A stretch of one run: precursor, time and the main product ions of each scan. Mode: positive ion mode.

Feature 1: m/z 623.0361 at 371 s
> 20 %: 393.967; 475.993; 477.992; 540.007; 558.017; 623.033
5–20 %: 289.950; 292.916; 311.952; 331.954; 333.944; 351.961; 413.974; 415.972; 455.988; 457.981; 478.983; 541.011
≤ 5 %: 245.940; 269.921; 274.932; 287.943; 309.953; 353.961; 395.969; 416.951; 494.004; 520.005; 559.016; 602.012

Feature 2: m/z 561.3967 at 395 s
> 20 %: 561.397
5–20 %: 120.956; 341.312; 443.264; 461.252; 462.263; 501.283
≤ 5 %: 142.040; 155.003; 176.001; 195.003; 342.316; 471.827

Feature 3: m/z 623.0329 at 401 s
> 20 %: 393.973; 455.990; 475.994; 477.985; 540.007; 558.014; 623.033
5–20 %: 269.936; 289.946; 331.956; 351.959; 395.968; 413.974; 415.969; 416.959; 457.984; 476.992; 478.965; 541.015
≤ 5 %: 125.992; 204.972; 248.980; 267.927; 267.950; 287.945; 290.924; 292.911; 311.946; 333.951; 349.967; 352.931; 353.954; 391.975; 456.997; 557.939; 559.031

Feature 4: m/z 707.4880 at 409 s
> 20 %: 184.072; 707.493
5–20 %: 185.075
≤ 5 %: 124.996; 133.070; 175.030; 188.997; 220.936; 622.039; 644.028

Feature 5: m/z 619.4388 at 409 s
> 20 %: 477.988; 540.007; 558.018; 619.438
5–20 %: 331.945; 351.948; 393.973; 413.975; 415.971; 455.941; 455.981; 457.984; 475.990; 539.881
≤ 5 %: 125.995; 269.930; 274.937; 287.947; 289.942; 290.926; 292.922; 309.955; 332.953; 336.949; 352.951; 353.923; 353.955; 373.957; 391.983; 395.967; 414.982; 477.917; 478.999; 494.007; 541.004; 557.943

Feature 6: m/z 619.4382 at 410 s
> 20 %: 540.008; 619.438
5–20 %: 331.955; 393.971; 413.981; 415.970; 455.988; 475.995; 477.989; 541.016; 558.019
≤ 5 %: 167.995; 204.974; 267.936; 269.943; 274.927; 287.952; 289.933; 290.928; 291.937; 309.951; 329.953; 333.948; 349.965; 351.959; 352.947; 353.959; 373.976; 391.973; 395.963; 457.986; 475.915; 478.987; 495.996; 539.896; 558.990

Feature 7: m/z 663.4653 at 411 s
> 20 %: 663.467
≤ 5 %: 184.073; 204.088; 355.227; 622.042

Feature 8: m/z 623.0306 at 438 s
> 20 %: 393.969; 455.986; 477.988; 540.004; 558.016; 623.032
5–20 %: 269.935; 289.937; 291.933; 331.946; 333.951; 351.958; 353.951; 395.969; 413.983; 415.968; 457.988; 475.941; 475.994; 541.011
≤ 5 %: 245.936; 267.944; 274.936; 287.940; 290.936; 329.956; 332.949; 343.190; 352.943; 391.977; 415.920; 478.972; 495.994; 557.913; 559.024; 602.017

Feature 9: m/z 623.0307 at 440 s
> 20 %: 393.970; 415.971; 455.989; 475.998; 477.988; 540.008; 558.018; 623.029
5–20 %: 267.938; 269.941; 287.947; 289.936; 290.934; 291.938; 329.951; 331.954; 333.954; 351.965; 352.944; 353.957; 395.971; 411.978; 413.975; 416.965; 457.978; 478.985; 540.978; 541.015; 557.938
≤ 5 %: 204.970; 274.929; 311.943; 336.938; 349.944; 349.970; 559.010

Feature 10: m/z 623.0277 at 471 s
> 20 %: 393.965; 455.990; 475.992; 477.986; 540.001; 558.007; 623.030
5–20 %: 125.988; 269.927; 269.943; 287.954; 289.934; 290.005; 290.925; 291.935; 311.953; 329.960; 331.953; 333.937; 349.964; 351.960; 353.956; 373.961; 391.974; 411.984; 413.976; 415.976; 457.982; 477.905; 478.953; 478.995; 541.003
≤ 5 %: 245.931; 334.930; 352.936; 494.002

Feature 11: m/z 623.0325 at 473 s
> 20 %: 393.969; 455.987; 475.989; 477.990; 540.005; 558.015; 623.028
5–20 %: 247.936; 269.932; 289.941; 331.952; 351.962; 353.952; 395.957; 413.965; 415.950; 415.979; 457.987; 478.990; 541.001; 559.018
≤ 5 %: 248.978; 290.922; 291.941; 292.923; 327.957; 329.959; 333.939; 334.937; 349.970; 354.932; 371.978; 391.966; 393.920; 456.972; 560.006

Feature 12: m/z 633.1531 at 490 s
> 20 %: 226.951; 633.150
5–20 %: 158.964; 216.926; 226.867; 250.247; 264.239; 264.265
≤ 5 %: 197.056; 213.959; 225.032; 294.264; 294.864; 418.749

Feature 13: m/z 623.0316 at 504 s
> 20 %: 331.947; 393.974; 475.993; 477.995; 540.003; 558.013; 623.034
5–20 %: 158.961; 200.955; 216.921; 226.950; 227.956; 270.876; 291.937; 309.955; 333.946; 349.967; 351.959; 352.897; 353.936; 373.961; 395.974; 411.972; 413.972; 415.887; 415.972; 416.967; 455.958; 455.991; 457.985; 475.959; 476.986; 478.972; 493.968; 541.001; 558.999

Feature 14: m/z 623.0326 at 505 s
> 20 %: 331.950; 393.967; 413.978; 455.983; 475.995; 477.995; 540.006; 558.015; 623.029
5–20 %: 206.962; 216.920; 226.930; 226.955; 266.995; 267.932; 287.945; 289.945; 290.927; 294.868; 333.947; 349.959; 351.956; 352.897; 374.963; 375.955; 391.964; 393.916; 415.973; 416.929; 455.947; 475.945; 476.993; 478.979; 495.996; 541.013; 558.996

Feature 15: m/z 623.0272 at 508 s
> 20 %: 393.973; 413.973; 455.977; 477.972; 540.005; 558.012; 623.032
5–20 %: 158.971; 168.008; 200.950; 216.921; 226.952; 245.930; 248.968; 269.939; 287.947; 288.934; 291.916; 329.956; 331.953; 334.943; 349.970; 351.956; 352.945; 353.952; 354.946; 371.964; 391.972; 415.960; 457.981; 475.988; 477.910; 541.007; 557.954
≤ 5 %: 204.981; 395.973

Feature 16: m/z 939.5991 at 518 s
> 20 %: 158.964; 200.952; 226.952; 939.595
5–20 %: 184.069; 244.053; 260.921; 270.986; 326.913; 336.914; 362.931; 394.855; 404.910; 462.863; 472.896; 496.819; 530.847; 804.470
≤ 5 %: 242.941; 270.941; 328.798; 352.906; 359.146; 370.874; 582.753; 684.782

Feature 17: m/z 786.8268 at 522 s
> 20 %: 184.074; 200.952
5–20 %: 158.965; 174.941; 185.079; 216.925; 226.951; 310.925; 378.916; 446.887
≤ 5 %: 104.111; 124.986; 174.963; 226.913; 242.945; 244.978; 270.970; 294.932; 310.883; 320.865; 336.925; 378.820; 378.863; 380.899; 380.931; 388.857; 446.784; 487.263

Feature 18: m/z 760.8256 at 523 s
> 20 %: 184.074; 200.945; 216.923; 226.949
5–20 %: 134.981; 158.965; 176.966; 185.070; 217.926; 218.917; 242.928; 284.838; 294.863; 294.935; 338.333; 352.912; 360.178; 360.868; 395.090; 420.895; 422.860; 422.969
≤ 5 %: 206.895; 262.951; 284.917; 339.975; 351.971; 388.849; 420.837; 422.237; 455.092

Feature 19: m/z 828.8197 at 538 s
> 20 %: 158.964; 200.954; 216.925; 226.952; 352.884
5–20 %: 175.047; 184.075; 218.917; 232.911; 294.933; 299.026; 310.803; 310.924; 310.969; 336.915; 362.930; 385.302; 412.966; 420.884; 430.843; 447.917; 488.857; 499.360

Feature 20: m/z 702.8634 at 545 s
> 20 %: 158.963; 226.951
5–20 %: 200.953; 216.917; 362.894; 362.920
≤ 5 %: 132.989; 182.126; 227.957; 228.955; 243.916; 294.921; 296.836; 430.894

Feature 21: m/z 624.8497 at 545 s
> 20 %: 216.923; 622.031
5–20 %: 158.958; 218.919; 226.952; 393.972; 455.986; 475.989; 477.980; 540.008; 558.021; 621.938; 623.036
≤ 5 %: 181.040; 217.917; 226.879; 244.986; 284.910; 286.970; 289.939; 311.950; 331.959; 351.957; 353.950; 374.974; 376.941; 394.985; 413.961; 415.962; 416.949; 539.927; 541.024; 557.972; 621.779; 621.880; 622.915

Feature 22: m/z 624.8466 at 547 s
> 20 %: 226.949; 540.006; 622.027
5–20 %: 158.963; 200.952; 216.921; 218.922; 393.975; 415.965; 475.986; 477.995; 623.033
≤ 5 %: 135.002; 227.971; 291.933; 331.963; 349.948; 351.952; 352.863; 353.956; 413.970; 456.992; 541.007; 558.015; 621.850

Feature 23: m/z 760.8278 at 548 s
> 20 %: 184.069; 216.921; 226.948
5–20 %: 158.964; 176.062; 200.952; 216.889; 218.920; 270.972; 352.894; 354.907; 420.885
≤ 5 %: 107.971; 134.996; 142.954; 181.023; 195.069; 201.954; 216.839; 217.912; 285.913; 350.202; 350.794; 352.860; 353.919; 362.909; 362.940; 422.872; 437.204; 556.877; 582.876

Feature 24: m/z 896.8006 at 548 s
> 20 %: 158.961; 200.950; 226.950; 352.911
5–20 %: 158.940; 176.074; 216.924; 218.913; 227.931; 232.911; 270.981; 286.964; 294.939; 317.206; 336.909; 352.816; 354.895; 362.928; 378.918; 394.878; 404.927; 420.874; 420.903; 430.906; 462.871; 488.864; 556.886; 624.848; 628.748; 692.848; 756.598; 893.633; 893.715; 894.709
≤ 5 %: 318.213; 498.879

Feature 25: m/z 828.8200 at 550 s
> 20 %: 158.958; 216.921; 226.953
5–20 %: 200.950; 218.914; 270.979; 294.905; 352.888; 354.890; 362.912; 410.820; 420.862; 420.892
≤ 5 %: 159.022; 176.061; 228.930; 259.248; 284.904; 285.913; 294.931; 342.881; 353.914; 422.888; 430.830; 472.889; 476.950; 490.917; 500.933; 556.840; 824.668

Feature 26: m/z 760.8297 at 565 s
> 20 %: 158.962; 216.923; 226.947
5–20 %: 184.890; 200.951; 218.915; 227.954; 268.951; 284.900; 294.920; 336.926; 352.863; 352.895; 362.914; 420.885; 422.891; 430.918; 488.871; 560.509
≤ 5 %: 286.973

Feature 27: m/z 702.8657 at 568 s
> 20 %: 158.963; 226.951
5–20 %: 200.955; 216.924; 362.920
≤ 5 %: 134.999; 158.910; 176.067; 184.882; 200.127; 204.989; 226.872; 227.959; 294.910; 294.941; 296.866; 336.936; 338.940; 430.920; 457.246; 498.908; 561.506

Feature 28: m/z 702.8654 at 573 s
> 20 %: 158.963; 226.951
5–20 %: 227.951; 362.927
≤ 5 %: 135.002; 162.049; 200.953; 216.919; 226.878; 228.950; 294.936; 330.897; 410.875; 430.911; 699.592; 700.657

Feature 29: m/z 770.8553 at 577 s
> 20 %: 226.949
5–20 %: 158.963; 216.920; 226.906; 362.926; 430.920
≤ 5 %: 176.059; 190.928; 192.919; 200.950; 218.917; 227.957; 228.968; 256.939; 256.972; 283.938; 293.872; 294.909; 294.966; 308.018; 362.832; 422.887; 462.831; 498.918; 767.168

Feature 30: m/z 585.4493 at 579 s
> 20 %: 585.444
5–20 %: 135.002; 158.966; 176.067; 190.928; 200.950; 226.942; 270.971
≤ 5 %: 128.950; 175.020; 242.920; 299.103; 512.364; 529.388; 530.391

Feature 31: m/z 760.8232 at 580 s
> 20 %: 158.964; 216.922; 226.951
5–20 %: 200.948; 218.915; 227.956; 352.883; 362.924; 420.885; 430.912
≤ 5 %: 135.000; 200.924; 208.894; 270.977; 301.215; 354.894; 362.895; 386.987; 394.876; 419.245; 422.009; 422.878

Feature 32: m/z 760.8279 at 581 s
> 20 %: 158.961; 200.950; 216.920; 226.948; 352.896
5–20 %: 218.920; 227.953; 252.868; 294.937; 336.934; 354.895; 362.925; 420.887
≤ 5 %: 132.989; 158.912; 201.944; 226.867; 270.978; 271.985; 284.923; 354.859; 420.792; 421.247; 425.279; 435.105; 489.904

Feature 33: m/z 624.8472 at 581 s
> 20 %: 158.960; 216.918; 226.951; 622.034
5–20 %: 200.953; 218.923; 227.948; 351.958; 393.954; 477.955; 540.005; 541.010; 558.031; 621.900; 622.997; 623.037
≤ 5 %: 170.967; 215.009; 216.871; 238.944; 284.918; 291.948; 311.921; 332.921; 349.946; 352.901; 353.936; 373.956; 412.002; 421.213; 455.960; 457.965; 475.991; 479.991; 539.866; 622.915

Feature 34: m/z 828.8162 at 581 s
> 20 %: 158.960; 216.921; 226.951; 420.878
5–20 %: 158.929; 200.945; 218.923; 270.988; 294.922; 336.922; 352.894; 354.886; 362.912; 410.857; 421.227; 422.019; 430.851; 430.910; 462.871
≤ 5 %: 148.924; 184.072; 192.024; 201.935; 320.961; 331.927; 401.926

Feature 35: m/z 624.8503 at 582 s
> 20 %: 216.921; 226.948; 622.033
5–20 %: 158.957; 200.941; 218.918; 413.978; 415.962; 477.973; 540.015; 623.027
≤ 5 %: 156.990; 167.962; 176.060; 255.230; 286.033; 286.983; 290.932; 331.980; 350.955; 351.953; 420.933; 455.994; 457.983; 475.966; 539.846; 541.012; 542.013; 558.026

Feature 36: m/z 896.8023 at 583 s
> 20 %: 158.964; 216.920; 226.947; 352.903; 362.927; 420.883; 893.737
5–20 %: 200.953; 218.917; 226.875; 241.169; 270.974; 284.906; 286.879; 292.935; 294.932; 294.959; 301.907; 317.201; 354.865; 354.899; 420.795; 421.871; 422.874; 430.912; 488.896; 556.853; 558.766; 611.465; 613.442; 672.612; 845.130; 855.864; 893.616; 894.674; 894.742

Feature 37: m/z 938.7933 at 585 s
> 20 %: 158.964; 200.945; 226.950; 270.974
5–20 %: 216.924; 218.919; 227.953; 270.907; 278.810; 294.938; 310.917; 326.898; 336.917; 352.893; 354.890; 362.857; 362.928; 363.912; 394.888; 396.900; 430.917; 462.876; 464.915; 498.900; 528.866; 530.864; 600.855; 672.634; 865.010; 867.706; 935.215
≤ 5 %: 300.121; 407.824

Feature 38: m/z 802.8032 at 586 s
> 20 %: 158.964; 200.951; 226.950; 362.927
5–20 %: 162.048; 184.065; 216.924; 218.917; 226.903; 242.929; 243.938; 260.962; 268.938; 268.971; 270.952; 270.981; 294.939; 324.890; 326.901; 336.892; 342.868; 352.881; 394.896; 430.904; 460.810; 462.852; 530.847; 672.513; 762.148

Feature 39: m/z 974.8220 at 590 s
> 20 %: 158.960; 226.949; 294.939; 362.926; 430.907
5–20 %: 135.006; 200.954; 216.920; 227.959; 228.959; 243.052; 270.977; 286.943; 328.889; 336.918; 363.911; 380.995; 394.883; 420.887; 432.915; 441.358; 442.789; 447.905; 498.775; 498.900; 634.850; 634.886; 672.628; 685.437; 702.849; 771.849; 840.651; 841.678

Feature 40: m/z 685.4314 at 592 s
> 20 %: 685.432

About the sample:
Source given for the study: animalia
Acquired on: maXis
Preparation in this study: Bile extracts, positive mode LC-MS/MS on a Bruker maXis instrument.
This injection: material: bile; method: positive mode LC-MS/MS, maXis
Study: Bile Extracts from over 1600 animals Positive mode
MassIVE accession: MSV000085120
